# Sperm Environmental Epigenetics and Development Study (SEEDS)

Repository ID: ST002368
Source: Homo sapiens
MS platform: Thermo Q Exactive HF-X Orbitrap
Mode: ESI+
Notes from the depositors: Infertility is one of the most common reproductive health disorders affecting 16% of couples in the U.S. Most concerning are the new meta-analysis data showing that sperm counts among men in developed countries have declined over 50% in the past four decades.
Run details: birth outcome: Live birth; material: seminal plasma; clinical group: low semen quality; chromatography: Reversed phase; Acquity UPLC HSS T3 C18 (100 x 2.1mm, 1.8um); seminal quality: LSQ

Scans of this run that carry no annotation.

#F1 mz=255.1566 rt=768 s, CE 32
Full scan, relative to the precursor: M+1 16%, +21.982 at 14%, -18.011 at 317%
84.960/0.87 139.074/0.16 146.979/0.10 164.990/0.20 186.936/0.10 190.970/0.12 195.001/0.25 196.921/0.20 196.958/0.11 208.980/0.36 213.010/0.42 222.994/0.42 226.990/0.21 231.020/0.11 240.939/0.18 241.004/0.25 241.044/0.17 255.159/1.00

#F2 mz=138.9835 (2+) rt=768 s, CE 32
139.074/1.00

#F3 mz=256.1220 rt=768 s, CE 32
84.960/1.00 125.027/0.09 166.947/0.18 168.925/0.31 182.941/0.11 183.912/0.16 185.928/0.17 186.935/0.31 196.920/0.69 196.957/0.44 201.924/0.09 203.939/0.25 210.935/0.09 214.928/0.20 228.128/0.50 241.949/0.17 246.138/0.31 256.120/0.78

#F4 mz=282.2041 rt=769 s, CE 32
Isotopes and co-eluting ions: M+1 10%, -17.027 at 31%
84.960/0.06 250.178/1.00 250.238/0.06 253.880/0.06 264.189/0.04 282.206/0.79

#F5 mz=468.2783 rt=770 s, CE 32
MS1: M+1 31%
74.960/0.49 148.042/0.54 178.042/0.51 190.876/0.57 216.103/0.71 216.144/0.54 329.248/0.72 452.508/0.51 453.903/0.52 468.278/1.00

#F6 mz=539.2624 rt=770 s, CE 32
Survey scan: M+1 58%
285.146/0.06 341.209/1.00 342.216/0.18 521.252/0.13

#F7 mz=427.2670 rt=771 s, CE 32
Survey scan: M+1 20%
80.948/0.01 88.871/0.01 427.267/1.00

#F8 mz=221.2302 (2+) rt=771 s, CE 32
57.070/0.29 71.086/0.20 84.960/0.38 93.601/0.16 95.086/0.25 99.081/0.19 109.102/0.13 112.112/0.44 118.980/0.23 129.139/0.91 144.996/0.32 160.987/0.18 161.016/0.39 163.006/1.00 172.992/0.14 175.006/0.97 203.223/0.33 206.931/0.15

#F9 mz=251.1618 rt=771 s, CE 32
80.948/0.09 84.959/0.12 98.984/1.00 99.080/0.12 116.984/0.08 139.073/0.06 142.999/0.10 158.995/0.07 161.010/0.31 173.011/0.35 174.994/0.06 188.970/0.16 191.021/0.11 206.979/0.25 218.977/0.10 219.016/0.14 219.056/0.07 236.991/0.20

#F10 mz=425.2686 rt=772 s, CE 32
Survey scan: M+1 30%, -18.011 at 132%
80.947/0.43 250.963/0.28 279.171/0.47 302.788/0.35 331.156/0.31 389.144/0.35 407.263/1.00

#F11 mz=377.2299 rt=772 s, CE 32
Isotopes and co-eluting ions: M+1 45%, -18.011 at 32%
203.890/0.06 348.411/0.06 349.409/0.08 377.234/1.00

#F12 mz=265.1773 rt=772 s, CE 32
74.931/0.17 81.070/0.16 84.960/0.36 146.974/0.29 190.874/0.16 190.986/0.20 202.986/0.56 206.986/0.21 208.884/0.23 219.904/0.17 220.995/1.00 227.953/0.36 232.996/0.43 234.959/0.22 237.909/0.54 251.009/0.43 251.922/0.19

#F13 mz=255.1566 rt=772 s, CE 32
84.960/1.00 139.073/0.18 146.978/0.12 164.989/0.26 176.989/0.11 182.999/0.13 190.968/0.10 194.998/0.26 196.919/0.16 208.979/0.39 213.010/0.53 222.993/0.53 223.064/0.11 226.982/0.28 231.023/0.12 240.938/0.24 241.003/0.30 255.159/0.88

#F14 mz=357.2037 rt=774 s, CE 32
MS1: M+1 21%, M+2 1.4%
339.193/0.03 357.204/1.00

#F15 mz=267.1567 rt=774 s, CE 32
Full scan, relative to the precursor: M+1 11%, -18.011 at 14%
75.896/0.02 84.959/0.03 206.924/0.03 222.882/0.03 226.907/0.02 235.165/0.08 249.181/0.02 267.154/1.00

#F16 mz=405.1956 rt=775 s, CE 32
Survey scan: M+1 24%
247.062/0.18 265.074/0.24 355.158/0.28 373.169/1.00 391.179/0.32

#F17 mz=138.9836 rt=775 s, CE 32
58.101/0.86 61.089/0.88 70.058/0.95 118.293/1.00

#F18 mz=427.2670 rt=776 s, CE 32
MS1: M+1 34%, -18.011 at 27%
153.827/0.03 169.808/0.03 202.910/0.03 319.115/0.04 323.115/0.05 371.128/0.13 373.132/0.10 377.127/0.09 389.136/0.04 391.143/0.07 395.133/0.05 427.271/1.00

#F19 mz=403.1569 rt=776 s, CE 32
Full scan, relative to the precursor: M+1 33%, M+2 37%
55.935/0.05 72.937/0.10 166.980/0.05 179.016/0.05 213.035/0.20 243.048/0.09 299.111/0.07 357.193/0.08 371.130/1.00 389.140/0.33

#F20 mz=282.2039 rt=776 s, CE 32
84.959/0.07 156.088/0.07 168.086/0.05 170.104/0.10 184.118/0.07 194.103/0.06 197.096/0.06 198.099/0.10 208.120/0.09 211.110/0.10 212.115/0.20 226.128/0.10 238.168/0.07 240.145/0.06 250.178/1.00 253.879/0.06 254.197/0.10 264.185/0.18

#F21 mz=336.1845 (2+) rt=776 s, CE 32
109.102/0.15 172.122/0.13 202.871/0.16 205.869/0.13 208.886/0.14 215.141/0.18 218.872/0.29 220.886/0.19 299.202/0.25 300.205/0.25 304.946/0.14 308.900/0.20 318.217/0.25 322.921/0.17 355.158/0.60 356.157/0.19 373.167/1.00 374.172/0.23

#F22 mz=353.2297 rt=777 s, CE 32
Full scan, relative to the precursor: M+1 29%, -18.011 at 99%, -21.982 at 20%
84.960/0.76 276.976/0.87 283.124/1.00 339.147/0.77

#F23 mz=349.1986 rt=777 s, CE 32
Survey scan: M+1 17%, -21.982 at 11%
272.982/0.02 299.198/0.01 349.198/1.00

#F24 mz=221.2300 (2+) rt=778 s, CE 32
57.070/0.18 84.960/0.37 90.977/0.19 95.086/0.22 99.080/0.22 109.101/0.15 112.113/0.43 118.980/0.19 129.139/0.84 144.996/0.30 160.988/0.17 161.016/0.41 163.006/1.00 175.005/0.79 175.112/0.15 193.018/0.15 203.225/0.33 207.015/0.25

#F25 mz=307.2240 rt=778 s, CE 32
80.948/0.40 84.960/0.36 184.186/0.20 202.874/0.35 203.879/0.27 206.888/0.33 218.868/0.24 219.871/0.28 220.880/0.37 222.884/0.36 246.849/0.29 249.184/1.00 269.141/0.20 278.847/0.35 292.921/0.23

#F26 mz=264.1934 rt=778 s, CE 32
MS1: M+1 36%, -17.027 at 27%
84.959/0.78 107.087/0.32 146.973/0.47 202.983/0.35 220.997/0.34 232.169/1.00

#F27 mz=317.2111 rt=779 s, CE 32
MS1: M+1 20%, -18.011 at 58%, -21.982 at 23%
71.085/0.12 99.081/0.11 105.070/0.13 129.070/0.11 133.064/0.12 145.066/0.12 155.086/0.14 159.080/0.19 167.085/0.16 169.101/0.13 183.116/0.12 185.096/0.30 201.044/0.14 201.128/0.17 203.144/0.13 215.144/0.34 281.190/0.39 299.201/1.00

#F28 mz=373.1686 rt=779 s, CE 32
171.185/0.53 215.920/0.95 291.084/0.67 302.776/0.66 314.893/0.71 355.164/1.00

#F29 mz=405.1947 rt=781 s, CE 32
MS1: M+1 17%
177.023/0.05 265.116/0.07 355.158/0.23 373.168/1.00 391.179/0.90 405.192/0.11

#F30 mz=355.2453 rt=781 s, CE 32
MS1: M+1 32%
80.948/0.19 139.073/0.34 239.163/1.00 316.850/0.14

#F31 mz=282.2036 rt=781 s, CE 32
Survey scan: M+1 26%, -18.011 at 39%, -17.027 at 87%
84.960/0.08 192.844/0.04 250.178/1.00 253.880/0.05 264.188/0.05 282.208/0.79

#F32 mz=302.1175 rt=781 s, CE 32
84.960/0.57 88.076/0.41 95.086/0.41 105.068/0.39 116.070/0.69 131.085/0.57 146.019/0.39 173.132/0.55 174.137/0.73 186.136/0.44 192.009/0.47 253.866/1.00 256.842/0.45 270.104/0.48 273.857/0.55 274.856/0.66 284.210/0.72 287.857/0.66

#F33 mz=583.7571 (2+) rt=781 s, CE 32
269.129/0.05 297.123/1.00 298.126/0.12 299.139/0.08

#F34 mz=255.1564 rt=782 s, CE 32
80.948/0.09 84.960/1.00 139.073/0.19 145.018/0.09 164.989/0.18 181.123/0.10 186.937/0.09 195.000/0.25 196.921/0.12 196.957/0.10 199.135/0.12 208.978/0.32 213.010/0.48 222.995/0.47 226.990/0.15 231.022/0.10 240.939/0.18 241.006/0.31

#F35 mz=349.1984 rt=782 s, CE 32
80.948/0.20 83.071/0.12 139.015/0.19 216.869/0.14 217.768/0.16 272.984/1.00 329.391/0.14

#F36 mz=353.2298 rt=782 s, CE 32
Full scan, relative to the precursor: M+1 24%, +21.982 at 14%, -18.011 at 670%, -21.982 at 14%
143.880/0.01 283.130/0.02 300.194/0.01 353.232/1.00

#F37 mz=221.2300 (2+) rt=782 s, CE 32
57.070/0.37 84.960/0.35 99.081/0.20 112.112/0.40 118.980/0.25 125.061/0.15 129.139/0.59 137.060/0.51 144.996/0.31 160.989/0.21 161.013/0.30 163.006/1.00 165.056/0.56 175.006/0.80 175.113/0.20 193.123/0.62 203.224/0.23 206.930/0.16

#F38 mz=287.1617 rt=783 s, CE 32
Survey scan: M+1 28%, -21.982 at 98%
57.070/0.09 84.960/0.79 102.947/0.10 145.018/0.12 163.029/0.13 202.875/0.21 218.867/0.36 219.875/0.18 220.885/0.48 240.875/0.29 258.882/0.27 268.263/0.12 269.264/0.13 287.158/1.00

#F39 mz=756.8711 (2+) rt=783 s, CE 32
109.481/0.73 139.419/0.78 184.190/0.76 310.024/0.75 335.415/0.81 344.296/0.74 347.367/0.90 393.361/0.80 552.369/0.79 560.762/0.76 631.834/0.76 635.076/0.76 642.410/0.81 876.980/0.80 880.478/0.74 1131.471/0.88 1351.979/1.00 1510.417/0.81

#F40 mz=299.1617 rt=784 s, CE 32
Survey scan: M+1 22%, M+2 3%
169.102/0.05 215.143/0.08 255.128/0.06 267.127/0.36 281.191/0.08 281.267/0.07 285.137/1.00

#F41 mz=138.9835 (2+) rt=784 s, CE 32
63.877/0.93 72.062/0.96 78.212/0.86 150.666/0.97 189.797/1.00

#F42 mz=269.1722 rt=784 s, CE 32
80.948/0.35 84.960/0.57 85.962/0.15 95.086/0.15 113.964/0.20 155.038/0.26 173.049/0.55 175.045/0.42 183.913/0.29 193.055/0.31 210.936/1.00 222.899/0.55 223.947/0.23 228.947/0.34 237.146/0.77 240.912/0.36 255.973/0.22 269.170/0.92

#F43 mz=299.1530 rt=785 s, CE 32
237.117/0.05 255.127/0.07 267.127/0.33 285.137/1.00 299.157/0.09

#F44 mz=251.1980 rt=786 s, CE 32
80.948/0.12 84.959/0.14 95.084/0.11 98.984/1.00 99.079/0.15 113.095/0.11 116.984/0.12 135.079/0.14 149.024/0.57 161.011/0.39 173.010/0.64 174.991/0.13 188.966/0.23 206.980/0.34 218.976/0.17 219.016/0.16 219.054/0.12 236.988/0.23

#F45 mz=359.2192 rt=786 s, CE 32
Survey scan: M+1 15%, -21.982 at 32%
341.209/0.01 359.219/1.00

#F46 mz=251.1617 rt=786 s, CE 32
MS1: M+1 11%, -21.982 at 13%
57.070/0.05 80.947/0.06 84.959/0.07 98.984/0.47 99.080/0.08 113.094/0.05 139.070/0.05 149.024/1.00 158.993/0.06 161.010/0.16 173.011/0.22 177.056/0.17 188.968/0.08 206.981/0.16 218.973/0.06 219.015/0.11 219.056/0.06 236.991/0.06

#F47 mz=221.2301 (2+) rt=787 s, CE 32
57.070/0.19 81.070/0.15 84.960/0.28 90.976/0.15 95.085/0.18 99.081/0.27 112.112/0.32 118.981/0.20 129.139/0.65 144.996/0.31 156.997/0.13 160.989/0.26 161.012/0.30 163.006/1.00 175.006/0.93 203.225/0.20 206.930/0.14 207.014/0.13

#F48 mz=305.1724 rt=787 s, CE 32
51.940/0.15 67.935/0.27 201.863/0.29 202.874/0.69 203.878/0.23 216.888/0.16 218.869/0.95 219.876/0.32 220.884/1.00 221.884/0.15 230.867/0.09 234.900/0.14 242.905/0.12 258.845/0.08 273.105/0.12 276.853/0.16 290.964/0.26 291.152/0.09

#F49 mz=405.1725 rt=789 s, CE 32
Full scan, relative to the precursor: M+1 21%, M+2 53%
72.936/0.06 158.014/0.06 216.944/0.05 231.074/0.05 238.040/0.05 247.065/0.20 265.073/0.38 279.086/0.07 355.157/0.38 373.161/1.00 391.160/0.63

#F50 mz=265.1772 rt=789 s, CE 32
84.960/0.72 96.938/0.35 146.975/0.40 172.974/0.25 190.983/0.30 194.915/0.27 202.984/0.65 206.867/0.28 208.884/0.33 220.995/1.00 227.951/0.92 232.927/0.27 232.995/0.47 236.953/0.45 237.910/0.79 251.010/0.57

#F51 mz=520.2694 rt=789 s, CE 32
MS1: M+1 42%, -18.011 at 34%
146.062/0.21 158.061/0.50 164.864/0.24 174.055/0.61 196.078/0.29 200.235/0.28 202.049/0.75 210.052/0.34 215.143/0.56 299.200/0.25 312.156/0.39 428.249/0.24 446.277/0.30 502.257/0.68 520.268/1.00

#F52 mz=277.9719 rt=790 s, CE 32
55.936/0.19 72.938/0.23 84.960/0.17 89.941/0.19 90.948/0.17 165.992/0.32 205.988/0.72 208.884/0.24 235.170/1.00 236.172/0.40 263.890/0.24

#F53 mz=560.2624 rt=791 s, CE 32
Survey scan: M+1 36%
80.948/0.59 223.203/0.42 302.789/0.53 339.193/1.00 448.764/0.55 498.259/0.49 542.243/0.81

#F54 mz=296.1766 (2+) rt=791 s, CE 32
85.029/0.12 177.866/0.13 195.877/0.31 201.866/0.42 207.879/0.16 208.885/0.13 213.888/0.30 219.870/0.12 225.886/0.30 250.898/0.22 251.868/0.27 263.904/0.16 267.936/0.16 268.820/0.13 281.055/0.13 281.912/0.71 283.030/0.22 299.063/1.00

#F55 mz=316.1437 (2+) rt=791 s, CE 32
57.070/0.20 70.065/0.08 71.085/0.15 79.075/0.05 85.101/0.11 88.076/0.24 106.086/0.77 124.076/0.10 180.102/1.00 181.106/0.08 204.035/0.07 222.043/0.17 227.199/0.15 240.055/0.12 303.169/0.19 329.118/0.26 347.127/0.48 348.131/0.09

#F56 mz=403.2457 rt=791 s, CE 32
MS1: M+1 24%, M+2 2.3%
385.233/0.03 403.246/1.00

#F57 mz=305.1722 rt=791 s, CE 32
51.940/0.14 67.935/0.19 84.960/0.08 201.865/0.26 202.873/0.63 203.880/0.17 216.892/0.07 218.869/0.97 219.872/0.29 220.884/1.00 221.883/0.10 230.865/0.10 234.900/0.20 242.906/0.12 258.842/0.09 276.851/0.14 276.946/0.08 290.960/0.25

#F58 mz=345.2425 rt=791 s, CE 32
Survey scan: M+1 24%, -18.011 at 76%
81.071/0.11 93.070/0.12 95.086/0.11 105.070/0.11 117.070/0.14 119.087/0.14 131.086/0.17 137.096/0.15 145.102/0.13 159.081/0.18 185.133/0.11 215.143/0.33 229.159/0.25 296.955/0.15 299.237/0.12 309.222/0.40 327.232/1.00 345.246/0.81

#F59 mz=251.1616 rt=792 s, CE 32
80.948/0.18 84.960/0.13 98.984/0.89 99.081/0.14 143.000/0.14 149.023/1.00 158.994/0.14 161.011/0.40 173.011/0.59 174.994/0.14 177.054/0.17 188.970/0.14 191.021/0.14 206.980/0.38 218.977/0.12 219.018/0.18 219.057/0.14 236.989/0.13

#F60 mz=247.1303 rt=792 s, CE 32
84.960/0.31 158.928/0.18 171.006/0.37 183.913/0.13 184.913/0.28 186.925/0.11 189.017/0.44 200.950/0.13 201.015/0.33 203.031/0.35 204.935/0.13 205.006/0.12 214.918/0.13 215.031/0.26 215.087/0.10 219.027/1.00 232.928/0.42 233.042/0.87

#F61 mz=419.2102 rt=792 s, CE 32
293.111/0.29 302.776/0.20 331.199/0.47 349.204/0.25 373.172/0.23 401.204/1.00

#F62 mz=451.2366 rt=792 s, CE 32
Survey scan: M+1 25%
80.948/0.06 211.066/0.08 293.108/0.13 311.115/0.07 331.194/0.18 349.205/0.08 401.199/0.35 419.212/1.00 437.225/0.28

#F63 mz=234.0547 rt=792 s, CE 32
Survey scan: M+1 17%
55.935/0.21 71.930/0.14 72.938/0.39 84.960/0.41 90.948/0.34 102.948/0.15 118.943/0.15 128.965/0.17 142.980/0.27 145.050/0.97 156.041/0.17 158.976/0.17 173.049/0.24 174.051/0.68 202.048/1.00 220.024/0.25 227.111/0.28

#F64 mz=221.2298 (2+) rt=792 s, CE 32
57.070/0.14 84.960/0.34 90.977/0.16 99.080/0.20 102.116/0.14 112.112/0.32 118.980/0.34 129.139/0.61 144.996/0.36 160.990/0.25 161.016/0.39 161.133/0.17 163.006/1.00 175.005/0.81 192.914/0.13 203.225/0.24 206.125/0.13 207.016/0.19

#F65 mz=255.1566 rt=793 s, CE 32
80.948/0.11 84.960/1.00 139.073/0.13 146.978/0.12 164.990/0.13 168.925/0.10 186.935/0.09 190.969/0.13 195.000/0.27 196.919/0.14 196.957/0.14 208.979/0.36 213.010/0.51 222.994/0.52 226.982/0.26 231.020/0.10 240.938/0.12 241.006/0.41

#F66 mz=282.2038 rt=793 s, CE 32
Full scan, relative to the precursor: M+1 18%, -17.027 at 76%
84.960/0.08 173.095/0.04 250.178/1.00 253.880/0.08

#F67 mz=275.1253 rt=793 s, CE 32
84.960/1.00 183.943/0.20 190.895/0.20 206.888/0.23 214.967/0.30 220.885/0.36 222.883/0.22 229.075/0.36 234.894/0.24 246.853/0.30 260.908/0.25

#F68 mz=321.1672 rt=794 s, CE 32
51.021/0.51 80.948/0.48 84.960/0.55 102.949/0.44 110.910/0.44 191.873/0.44 204.872/0.54 206.888/0.80 220.877/0.61 221.885/0.58 222.883/0.71 233.067/0.61 289.140/1.00

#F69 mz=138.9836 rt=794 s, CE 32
52.086/0.88 86.922/1.00

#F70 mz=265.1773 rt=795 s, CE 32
72.937/0.37 80.947/0.33 81.070/0.31 84.960/0.91 95.087/0.36 96.937/0.32 146.975/0.36 176.902/0.32 202.985/0.95 208.886/0.30 220.997/1.00 227.953/0.84 232.995/0.59 234.961/0.30 237.910/0.65 250.896/0.31 251.010/0.69 251.095/0.55

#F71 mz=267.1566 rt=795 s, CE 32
57.070/0.43 71.086/0.45 80.949/0.42 84.960/0.59 95.085/0.47 106.964/0.45 107.049/0.41 141.128/0.87 204.981/0.41 206.928/0.59 220.909/0.45 220.955/0.58 235.173/0.72 253.139/1.00

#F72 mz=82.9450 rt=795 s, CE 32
55.055/1.00 56.050/0.60 82.945/0.19

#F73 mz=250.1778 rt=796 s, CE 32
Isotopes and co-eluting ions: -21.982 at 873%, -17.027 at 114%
80.948/0.06 98.984/0.17 109.867/0.05 145.966/0.07 161.012/0.06 173.011/0.09 173.049/0.05 203.898/0.06 206.981/0.07 221.906/0.09 232.075/0.07 250.181/1.00

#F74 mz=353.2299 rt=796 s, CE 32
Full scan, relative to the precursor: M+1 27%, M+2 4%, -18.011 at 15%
352.972/0.01 353.018/0.01 353.230/1.00 353.432/0.01
